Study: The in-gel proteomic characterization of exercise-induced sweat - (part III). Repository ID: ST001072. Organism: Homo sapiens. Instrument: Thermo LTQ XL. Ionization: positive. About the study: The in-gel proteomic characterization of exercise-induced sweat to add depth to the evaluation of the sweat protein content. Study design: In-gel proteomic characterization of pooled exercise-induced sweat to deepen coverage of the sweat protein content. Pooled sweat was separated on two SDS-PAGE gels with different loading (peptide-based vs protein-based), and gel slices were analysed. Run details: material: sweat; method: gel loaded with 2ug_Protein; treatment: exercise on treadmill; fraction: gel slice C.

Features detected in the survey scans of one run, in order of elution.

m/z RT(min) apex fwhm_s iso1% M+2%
1004.754 12.96 8.7e3 75 - -
775.806 12.96 7.3e3 97 - -
937.755 12.96 7.0e3 135 - -
711.819 12.96 6.3e3 105 - -
595.909 12.96 6.3e3 89 - -
849.847 12.96 6.2e3 120 - -
578.844 12.96 5.9e3 97 - -
802.784 12.96 5.8e3 97 - -
1156.709 12.96 5.7e3 60 - -
1080.750 12.96 5.6e3 82 - -
1364.685 12.96 5.4e3 74 - -
690.828 13.08 6.6e4 158 - -
441.922 13.08 6.0e4 241 - -
962.778 13.08 4.8e4 112 18 -
712.818 13.08 3.2e4 150 - -
436.967 13.08 2.4e4 264 - -
577.898 13.08 2.3e4 127 - -
578.881 13.08 1.7e4 135 - -
484.851 13.08 1.2e4 158 - -
890.778 13.08 1.0e4 120 - -
605.839 13.08 9.2e3 135 - -
850.835 13.08 8.2e3 89 - -
488.871 13.08 7.9e3 203 - -
666.852 13.08 7.9e3 135 - -
834.800 13.08 7.4e3 82 - -
825.800 13.08 7.3e3 74 - -
764.760 13.08 6.8e3 74 - -
1110.788 13.08 5.0e3 59 - -
566.887 13.21 7.2e4 180 - -
826.803 13.21 6.0e4 135 12 -
702.862 13.21 4.5e4 135 - -
706.801 13.21 2.6e4 180 - -
618.829 13.21 2.5e4 135 - -
978.752 13.21 2.1e4 120 - -
556.886 13.21 2.0e4 203 34 -
748.786 13.21 1.6e4 135 - -
754.804 13.21 1.6e4 150 - -
724.811 13.21 1.6e4 150 - -
594.924 13.21 1.5e4 165 - -
833.823 13.21 1.3e4 104 - -
